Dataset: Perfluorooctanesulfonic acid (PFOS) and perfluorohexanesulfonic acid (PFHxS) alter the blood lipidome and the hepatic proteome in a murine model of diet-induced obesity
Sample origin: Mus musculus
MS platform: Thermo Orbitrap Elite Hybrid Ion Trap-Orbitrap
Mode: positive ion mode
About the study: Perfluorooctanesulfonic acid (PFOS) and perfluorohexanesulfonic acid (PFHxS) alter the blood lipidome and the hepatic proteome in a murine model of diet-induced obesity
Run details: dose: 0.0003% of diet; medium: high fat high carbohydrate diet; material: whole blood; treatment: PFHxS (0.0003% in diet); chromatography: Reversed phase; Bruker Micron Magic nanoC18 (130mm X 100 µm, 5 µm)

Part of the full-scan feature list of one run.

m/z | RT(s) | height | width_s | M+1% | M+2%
595.135 | 2749 | 7.4e3 | 13 | - | -
427.923 | 2749 | 7.4e3 | 16 | - | -
951.214 | 2749 | 6.9e3 | 13 | - | -
697.058 | 2749 | 6.6e3 | 13 | 70 | 47
608.987 | 2749 | 6.6e3 | 14 | - | -
832.238 | 2749 | 6.4e3 | 13 | 58 | -
552.017 | 2749 | 6.2e3 | 13 | - | -
370.121 | 2749 | 6.1e3 | 13 | - | -
728.141 | 2749 | 5.9e3 | 13 | 74 | -
713.089 | 2749 | 5.7e3 | 13 | - | -
970.245 | 2749 | 5.3e3 | 14 | 34 | -
457.083 | 2749 | 5.2e3 | 14 | 34 | -
639.071 | 2749 | 5.2e3 | 13 | - | -
449.096 | 2749 | 5.2e3 | 13 | - | -
429.661 | 2749 | 4.9e3 | 15 | - | -
491.035 | 2749 | 4.9e3 | 13 | - | -
800.181 | 2749 | 4.9e3 | 81 | - | -
354.193 | 2749 | 4.7e3 | 15 | - | -
801.180 | 2749 | 4.6e3 | 15 | - | -
565.053 | 2749 | 4.6e3 | 13 | 49 | 64
383.101 | 2749 | 4.5e3 | 13 | - | -
640.089 | 2749 | 4.4e3 | 13 | 53 | -
429.674 | 2749 | 4.4e3 | 16 | - | -
691.156 | 2749 | 4.3e3 | 14 | - | -
429.642 | 2749 | 4.1e3 | 15 | - | -
1095.255 | 2749 | 4.1e3 | 13 | - | -
428.521 | 2749 | 4.0e3 | 14 | - | -
429.427 | 2749 | 3.8e3 | 32 | - | -
634.647 | 2749 | 3.8e3 | 13 | - | -
428.678 | 2749 | 3.8e3 | 15 | - | -
429.519 | 2749 | 3.8e3 | 19 | - | -
385.117 | 2749 | 3.7e3 | 13 | - | -
1191.301 | 2749 | 3.7e3 | 14 | - | -
429.528 | 2749 | 3.5e3 | 13 | - | -
355.510 | 2749 | 3.4e3 | 16 | - | -
354.643 | 2749 | 3.3e3 | 18 | - | -
683.005 | 2749 | 3.3e3 | 14 | - | -
428.540 | 2749 | 3.3e3 | 15 | - | -
1097.257 | 2749 | 3.3e3 | 24 | - | -
355.501 | 2749 | 3.2e3 | 22 | - | -
1336.342 | 2749 | 3.1e3 | 13 | 60 | -
785.129 | 2749 | 3.1e3 | 13 | - | -
428.389 | 2749 | 3.1e3 | 18 | - | -
402.988 | 2749 | 3.0e3 | 83 | - | -
429.548 | 2749 | 3.0e3 | 18 | - | -
428.508 | 2749 | 3.0e3 | 15 | - | -
355.400 | 2749 | 3.0e3 | 13 | - | -
402.021 | 2749 | 2.9e3 | 16 | - | -
610.985 | 2749 | 2.8e3 | 15 | - | -
354.761 | 2749 | 2.8e3 | 15 | - | -
355.324 | 2749 | 2.8e3 | 31 | - | -
1118.283 | 2749 | 2.7e3 | 13 | - | -
460.987 | 2749 | 2.7e3 | 39 | - | -
355.487 | 2749 | 2.7e3 | 19 | - | -
429.440 | 2749 | 2.6e3 | 31 | - | -
354.632 | 2749 | 2.6e3 | 16 | - | -
1043.264 | 2749 | 2.6e3 | 15 | - | -
582.103 | 2749 | 2.6e3 | 13 | - | -
354.618 | 2749 | 2.6e3 | 19 | 33 | -
463.948 | 2749 | 2.5e3 | 15 | - | -
428.484 | 2749 | 2.5e3 | 15 | - | -
354.650 | 2749 | 2.5e3 | 13 | - | -
429.539 | 2749 | 2.5e3 | 52 | - | -
443.068 | 2749 | 2.5e3 | 104 | - | -
801.159 | 2749 | 2.5e3 | 13 | - | -
355.462 | 2749 | 2.4e3 | 13 | - | -
787.109 | 2749 | 2.4e3 | 15 | - | -
1023.236 | 2749 | 2.4e3 | 17 | - | -
428.628 | 2749 | 2.4e3 | 18 | - | -
429.589 | 2749 | 2.4e3 | 27 | - | -
428.576 | 2749 | 2.4e3 | 15 | - | -
354.657 | 2749 | 2.4e3 | 17 | - | -
429.473 | 2749 | 2.3e3 | 30 | - | -
772.077 | 2749 | 2.3e3 | 16 | - | -
593.120 | 2749 | 2.3e3 | 10 | - | -
428.460 | 2749 | 2.3e3 | 22 | - | -
531.101 | 2749 | 2.3e3 | 33 | - | -
693.152 | 2749 | 2.3e3 | 18 | - | -
442.011 | 2749 | 2.3e3 | 13 | - | -
478.997 | 2749 | 2.3e3 | 50 | - | -
354.543 | 2749 | 2.2e3 | 41 | - | -
429.756 | 2749 | 2.2e3 | 12 | - | -
771.076 | 2749 | 2.2e3 | 13 | - | -
384.987 | 2749 | 2.2e3 | 78 | - | -
429.714 | 2749 | 2.2e3 | 15 | - | -
762.590 | 2749 | 2.1e3 | 36 | - | -
354.637 | 2749 | 2.1e3 | 16 | - | -
429.609 | 2749 | 2.1e3 | 15 | - | -
428.564 | 2749 | 2.0e3 | 13 | - | -
788.110 | 2749 | 2.0e3 | 15 | 76 | -
404.943 | 2749 | 2.0e3 | 14 | - | -
355.348 | 2749 | 2.0e3 | 54 | - | -
429.730 | 2749 | 2.0e3 | 19 | - | -
458.971 | 2749 | 2.0e3 | 54 | - | -
852.247 | 2749 | 2.0e3 | 21 | - | -
384.042 | 2749 | 2.0e3 | 16 | - | -
428.473 | 2749 | 1.9e3 | 60 | - | -
429.690 | 2749 | 1.9e3 | 42 | - | -
685.005 | 2749 | 1.9e3 | 19 | - | -
428.643 | 2749 | 1.9e3 | 33 | - | -
